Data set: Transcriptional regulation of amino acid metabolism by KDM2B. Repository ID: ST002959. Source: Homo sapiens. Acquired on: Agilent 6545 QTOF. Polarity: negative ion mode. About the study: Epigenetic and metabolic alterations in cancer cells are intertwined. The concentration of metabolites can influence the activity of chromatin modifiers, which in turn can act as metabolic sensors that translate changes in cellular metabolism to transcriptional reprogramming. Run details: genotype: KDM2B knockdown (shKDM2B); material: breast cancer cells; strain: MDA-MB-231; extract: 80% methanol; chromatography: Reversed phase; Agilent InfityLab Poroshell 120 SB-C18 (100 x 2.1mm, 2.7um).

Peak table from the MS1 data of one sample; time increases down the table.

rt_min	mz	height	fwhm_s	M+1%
11.98	521.044	3.4e4	22	-
11.99	503.215	1.0e5	5	32
12.00	215.128	1.0e5	5	-
12.00	165.055	6.7e4	4	-
12.01	293.151	2.1e5	5	-
12.01	279.128	1.3e5	6	-
12.01	339.156	1.2e5	5	21
12.01	329.190	9.4e4	6	-
12.01	193.090	7.4e4	4	-
12.01	273.135	4.3e4	7	-
12.02	186.998	6.0e4	48	-
12.02	343.159	5.2e4	6	-
12.04	369.035	1.7e5	32	14
12.04	139.000	4.3e4	39	-
12.04	228.990	3.6e4	5	-
12.05	326.989	2.8e5	76	8
12.05	491.018	6.1e4	69	20
12.05	312.991	5.9e4	9	-
12.05	310.995	5.3e4	6	-
12.05	464.187	3.9e4	10	-
12.06	349.012	7.0e4	11	-
12.06	253.010	5.4e4	22	-
12.06	519.011	4.3e4	57	-
12.06	392.146	3.8e4	4	-
12.07	413.025	9.6e4	142	-
12.07	526.166	9.1e4	5	34
12.07	349.029	8.0e4	10	-
12.07	760.449	3.6e4	4	36
12.08	251.093	2.2e5	5	13
12.08	431.016	1.2e5	145	-
12.08	267.006	6.9e4	90	-
12.08	162.981	5.9e4	139	-
12.08	180.899	4.5e4	8	-
12.08	505.033	3.9e4	44	-
12.09	299.012	6.6e4	64	-
12.10	436.246	3.4e4	4	-
12.11	113.988	6.7e4	923	-
12.11	403.002	9.5e4	4	-
12.11	331.002	8.1e4	112	-
12.13	284.996	1.0e5	134	-
12.14	279.006	6.2e4	11	-
12.14	541.015	3.8e4	5	-
12.15	287.151	2.4e5	5	17
12.15	320.998	1.7e5	75	-
12.15	332.998	9.2e4	9	-
12.15	215.128	4.8e4	4	-
12.16	405.016	3.6e5	128	-
12.16	269.085	1.8e5	7	19
12.16	403.021	1.1e5	7	-
12.16	222.085	8.4e4	4	-
12.16	459.048	5.6e4	37	-
12.16	293.003	5.4e4	54	-
12.21	435.028	8.7e4	16	-
12.21	206.050	5.5e4	7	-
12.21	511.023	4.3e4	13	-
12.22	281.046	7.6e4	12	-
12.22	466.998	6.3e4	7	-
12.22	489.022	5.7e4	3	-
12.22	498.171	5.0e4	4	27
12.22	402.045	4.1e4	59	-
12.23	289.008	9.0e4	71	-
12.23	501.000	4.6e4	6	-
12.23	242.943	4.3e4	7	-
12.23	543.011	3.6e4	12	-
12.23	201.022	3.5e4	8	-
12.24	344.997	9.9e4	19	-
12.24	272.187	9.7e4	5	-
12.24	250.994	5.6e4	9	-
12.25	241.145	1.2e5	4	-
12.29	282.983	1.5e5	10	8
12.29	328.988	1.0e5	3	-
12.29	315.007	1.0e5	77	-
12.29	413.025	9.2e4	7	-
12.29	349.029	7.1e4	10	-
12.30	467.034	6.4e4	4	-
12.31	370.961	3.1e5	5	10
12.31	269.002	5.9e4	7	-
12.31	244.985	5.5e4	5	-
12.31	310.995	5.0e4	11	-
12.31	285.171	4.9e4	18	24
12.31	406.021	4.5e4	116	-
12.31	551.017	4.1e4	46	-
12.32	411.047	7.5e4	28	-
12.32	194.030	4.5e4	59	-
12.32	228.990	4.2e4	17	-
12.32	392.004	4.2e4	60	-
12.33	300.992	1.2e5	129	-
12.33	295.119	3.7e4	2	-
12.34	401.005	1.8e5	91	-
12.35	429.036	1.3e5	107	-
12.35	273.171	8.2e4	8	-
12.35	279.006	6.4e4	6	-
12.35	187.043	4.1e4	8	-
12.36	335.013	1.2e5	165	15
12.36	399.009	1.1e5	9	-
12.36	537.038	4.3e4	34	26
12.37	356.999	2.2e5	39	-
12.37	346.995	1.6e5	18	-
12.37	271.156	1.3e5	5	16
12.37	331.047	7.5e4	23	-
12.37	311.013	5.3e4	7	-
12.37	242.985	3.8e4	4	-
12.38	445.032	9.5e4	116	20
12.38	185.118	4.8e4	6	-
12.38	547.042	4.1e4	38	-
12.39	249.021	3.6e5	4	-
12.39	367.019	1.2e5	81	-
12.40	543.029	4.4e4	6	-
12.41	344.979	1.2e5	5	-
12.41	268.986	1.1e5	8	-
12.41	193.030	6.7e4	28	-
12.41	206.016	5.9e4	25	-
12.42	288.992	8.8e4	6	-
12.42	533.027	4.2e4	64	35
12.42	243.006	4.1e4	20	-
12.43	295.000	9.1e4	102	-
12.43	313.010	7.5e4	21	-
12.44	387.026	2.7e5	153	-
12.44	280.983	1.3e5	10	-
12.44	449.006	1.2e5	96	-
12.44	229.009	3.5e4	4	-
12.46	279.053	6.2e4	5	-
12.46	251.054	5.2e4	17	-
12.47	368.999	1.6e5	16	-
12.47	473.193	1.6e5	11	-
12.48	365.004	1.0e5	6	-
12.49	240.990	1.8e5	17	7
12.49	213.149	1.2e5	5	-
12.49	287.151	6.1e4	5	-
12.49	252.990	4.7e4	34	-
12.51	275.058	3.2e5	116	-
12.51	437.023	3.0e5	122	-
12.51	238.072	7.5e4	6	-
12.51	474.197	5.3e4	11	50
12.52	453.016	1.8e5	7	13
12.52	276.181	3.5e4	4	-
12.53	351.157	9.3e4	5	18
12.53	281.143	9.2e4	8	-
12.53	186.998	6.1e4	15	-
12.54	206.050	6.6e4	19	-
12.54	305.151	5.9e4	3	-
12.55	269.139	1.5e5	10	-
12.55	199.133	1.3e5	6	19
12.56	403.002	1.3e5	23	-
12.57	521.044	5.2e4	34	-
12.57	297.135	4.5e4	4	-
12.57	231.160	3.5e4	6	-
12.59	360.994	1.2e5	7	-
12.59	180.988	7.4e4	13	-
12.59	331.176	3.5e4	7	-
12.61	338.989	1.8e5	17	-
12.61	417.213	1.5e5	4	-
12.61	229.144	4.8e4	7	-
12.62	379.001	1.8e5	75	-
12.62	369.035	1.6e5	8	-
12.62	449.006	1.1e5	6	-
12.62	289.008	8.3e4	44	-
12.63	353.004	1.6e5	146	-
12.63	332.998	1.2e5	57	-
12.63	279.006	7.4e4	14	-
12.63	512.270	5.3e4	7	35
12.63	438.026	4.2e4	90	-
12.64	415.021	1.6e5	129	-
12.64	464.187	1.1e5	5	28
12.64	413.005	1.1e5	26	-
12.64	871.496	1.1e5	4	59
12.64	347.244	6.3e4	4	-
12.64	523.024	6.0e4	58	-
12.64	286.202	4.2e4	5	-
12.65	344.979	1.1e5	7	-
12.65	365.024	8.9e4	10	-
12.65	509.044	6.9e4	59	-
12.65	201.113	6.2e4	4	-
12.65	311.132	5.8e4	9	-
12.65	549.002	3.8e4	12	-
12.65	517.229	3.5e4	5	-
12.65	575.035	3.5e4	34	-
12.69	259.155	8.1e4	6	-
12.69	253.010	3.8e4	7	-
12.69	279.053	6.5e4	5	-
12.69	245.002	5.3e4	15	-
12.71	201.149	9.3e4	4	18
12.71	403.234	4.1e4	5	-
12.71	227.128	4.0e4	5	-
12.72	267.124	4.8e4	4	-
12.72	553.013	3.7e4	19	-
12.73	280.984	7.8e4	4	-
12.73	303.182	5.3e4	5	-
12.74	376.985	1.7e5	36	9
12.74	427.021	9.6e4	112	-
12.74	272.187	8.1e4	4	-
12.74	312.991	7.9e4	62	-
12.74	555.029	4.8e4	59	-
12.74	575.035	3.7e4	6	-
12.75	209.154	1.2e5	4	19
12.75	349.011	8.5e4	56	-
12.76	389.005	1.4e5	164	-
12.76	461.044	9.9e4	76	-
12.76	331.001	9.8e4	9	-
12.76	228.990	4.3e4	20	-
12.78	298.993	1.3e5	10	-
12.79	206.016	6.4e4	6	-
12.80	199.016	6.9e4	6	-
12.80	269.002	6.0e4	30	-
12.80	244.002	5.2e4	9	-
12.81	325.009	1.3e5	99	8
12.81	506.179	4.7e4	8	31
12.82	285.171	5.6e4	5	-
12.82	271.192	3.7e4	12	-
12.83	251.054	7.3e4	11	-
12.83	597.039	4.1e4	21	-
12.84	356.998	1.5e5	72	-
12.84	493.049	7.2e4	11	-
12.84	293.003	4.8e4	7	-
12.84	615.029	3.8e4	48	-
12.85	365.004	1.1e5	59	15
12.85	287.151	5.1e4	6	-
12.85	573.019	4.9e4	14	-
12.86	116.034	1.3e5	752	-
12.86	395.015	1.0e5	125	-
12.86	297.147	6.5e4	7	-
12.86	310.994	6.4e4	32	-
12.87	96.959	3.4e5	7	-
12.87	463.023	1.2e5	133	-
12.87	527.035	1.1e5	69	19
12.87	399.202	1.1e5	5	26
12.87	498.172	8.9e4	5	29
12.87	457.031	8.6e4	65	-
12.87	318.068	8.5e4	96	-
12.87	193.030	7.1e4	9	-
12.87	229.009	5.0e4	13	-
12.87	549.001	4.3e4	3	-
12.87	601.014	3.7e4	39	-
12.87	625.034	3.5e4	16	-
12.88	423.008	3.6e5	114	17
12.88	455.015	3.1e5	105	-
12.88	485.360	2.6e5	3	23
12.88	451.039	2.5e5	109	15
12.88	440.998	2.4e5	98	-
12.88	419.033	2.2e5	125	-
12.88	408.992	2.1e5	99	-
12.88	465.018	2.0e5	133	17
12.88	433.011	1.9e5	145	-
12.88	447.027	1.8e5	110	-
12.88	300.134	1.4e5	5	-
12.88	403.020	1.3e5	5	13
12.88	495.028	1.2e5	107	-
12.88	511.040	1.2e5	88	-
12.88	399.026	1.1e5	7	-
12.88	425.025	9.4e4	98	19
12.88	499.004	9.3e4	53	-
12.88	531.010	9.2e4	51	-
12.88	327.007	8.5e4	16	15
12.88	477.018	8.4e4	10	-
12.88	315.007	8.4e4	38	-
12.88	372.134	8.2e4	5	-
12.88	348.201	8.1e4	6	15
12.88	197.807	8.0e4	5	-
12.88	509.043	7.5e4	17	-
12.88	493.013	7.3e4	6	-
12.88	489.037	6.8e4	9	-
12.88	388.106	6.7e4	4	-
12.88	288.182	6.1e4	4	-
12.88	340.153	5.5e4	5	-
12.88	195.810	4.8e4	15	-
12.88	302.132	4.7e4	5	-
12.88	507.343	4.5e4	3	-
12.88	347.205	4.2e4	3	-
12.88	619.043	3.9e4	23	-
12.88	867.507	3.7e4	3	-
12.89	469.029	2.8e5	108	-
12.89	117.018	2.2e5	593	-
12.89	369.035	1.6e5	25	-
12.89	385.011	1.6e5	139	17
12.89	417.017	1.5e5	123	-
12.89	339.007	1.1e5	10	-
12.89	507.029	7.9e4	106	16
12.89	459.028	7.9e4	29	-
12.89	225.149	5.9e4	4	-
12.89	257.176	5.7e4	8	-
12.89	264.158	5.2e4	5	-
12.89	593.025	3.6e4	6	-
12.91	431.033	1.2e5	16	21
12.91	164.835	8.4e4	4	-
12.92	253.010	4.1e4	6	-
12.92	659.413	3.8e4	3	-
12.92	705.418	3.4e4	3	-
12.93	265.032	1.4e5	77	-
12.93	180.988	5.2e4	18	-
12.94	347.197	1.4e5	4	-
12.94	481.013	1.3e5	108	-
12.95	573.058	4.6e4	10	-
12.98	193.099	1.9e5	7	-
12.98	421.011	1.4e5	150	-
12.98	283.192	5.5e4	20	-
12.98	120.044	4.7e4	4	-
13.00	368.998	1.2e5	65	-
13.00	443.015	1.1e5	153	16
13.00	458.990	7.1e4	6	-
13.00	309.171	6.8e4	5	-
13.00	597.038	3.6e4	7	-
13.01	477.018	9.2e4	6	-
13.01	164.926	6.7e4	6	-
13.01	394.995	6.7e4	5	-
13.01	287.186	5.2e4	5	-
13.02	403.002	1.4e5	67	13
13.02	332.042	1.1e5	261	-
13.02	161.044	6.8e4	70	-
13.02	213.149	3.7e4	6	-
13.03	301.166	1.5e5	5	15
13.03	250.994	1.0e5	5	-
13.03	302.987	8.6e4	9	-
13.03	252.989	7.8e4	9	-
13.03	531.246	4.1e4	6	-
13.03	127.112	4.0e4	6	-
13.04	299.187	9.6e4	13	30
13.04	259.192	5.6e4	5	-
13.04	553.013	5.4e4	9	-
13.05	162.981	5.2e4	8	-
13.05	272.187	4.0e4	7	-
13.06	273.171	2.2e5	5	14
13.06	304.213	8.4e4	6	-
13.06	502.039	3.4e4	94	-
13.07	363.007	1.1e5	140	-
13.07	160.976	4.7e4	7	-
13.07	294.184	3.6e4	6	-
13.08	338.989	1.2e5	17	11
13.08	142.990	1.0e5	217	-
13.08	459.028	7.7e4	5	-
13.08	541.050	7.2e4	66	-
13.08	357.175	4.6e4	6	-
13.09	318.146	2.4e5	4	-
13.09	402.045	5.0e4	95	-
13.10	344.997	1.1e5	62	-
13.10	445.012	1.1e5	133	-
13.10	223.134	1.0e5	5	-
13.10	302.987	7.3e4	13	-
13.10	163.039	4.9e4	9	-
13.10	456.018	4.6e4	77	-
13.11	206.050	7.5e4	19	-
13.11	573.058	4.5e4	4	-
13.11	452.042	3.6e4	35	-
13.12	431.229	3.3e5	4	22
13.12	317.003	1.0e5	112	-
13.12	230.054	9.0e4	77	-
13.12	524.245	5.5e4	4	-
13.12	327.007	6.1e4	8	-
13.14	164.926	6.3e4	4	-
13.14	224.995	5.1e4	8	-
13.15	343.000	1.5e5	64	-
13.15	397.011	1.3e5	36	-
13.15	411.008	1.1e5	113	-
13.15	406.996	1.0e5	144	-
13.15	334.994	9.6e4	9	-
13.15	367.019	9.0e4	6	-
13.15	245.002	7.7e4	6	-
13.15	555.010	6.4e4	8	-
13.16	331.046	8.6e4	28	-
13.16	493.049	8.6e4	27	-
13.16	517.012	6.6e4	8	-
13.16	310.994	5.6e4	20	-
13.16	549.037	5.4e4	6	-
13.17	573.018	3.7e4	8	-
13.18	437.240	2.3e5	3	24
13.18	370.995	1.6e5	72	-
13.18	485.005	1.1e5	6	-
13.18	313.148	5.2e4	13	-
13.18	506.015	4.5e4	77	-
13.19	795.504	3.3e5	4	55
13.19	160.841	2.5e5	49	-
13.19	162.838	2.4e5	76	-
13.19	473.004	2.3e5	111	-
13.19	483.008	2.1e5	118	-
13.19	497.025	1.6e5	120	22
13.19	374.990	1.5e5	68	-
13.19	479.033	1.3e5	101	22
13.19	513.018	1.2e5	114	-
13.19	164.835	9.7e4	3	-
13.19	501.188	9.0e4	5	26
13.19	288.035	8.6e4	255	-
13.19	563.017	8.5e4	66	-
13.19	472.224	8.0e4	4	-
13.19	228.990	4.5e4	118	-
13.19	488.238	4.3e4	5	-
13.19	366.167	4.3e4	4	-
13.19	253.010	3.8e4	41	-
13.20	487.020	3.4e5	99	-
13.20	449.024	1.9e5	88	-
13.20	337.009	1.4e5	50	-
13.20	399.026	1.2e5	14	-
13.20	350.988	1.1e5	9	-
13.20	393.018	1.1e5	85	-
13.20	367.001	9.5e4	3	-
13.20	326.989	6.6e4	13	-
13.20	587.036	5.6e4	39	-
13.20	180.899	5.5e4	24	-
13.20	299.012	4.6e4	3	-
13.21	431.228	3.5e5	4	21
13.21	255.160	1.1e5	5	-
13.21	350.052	9.6e4	185	-
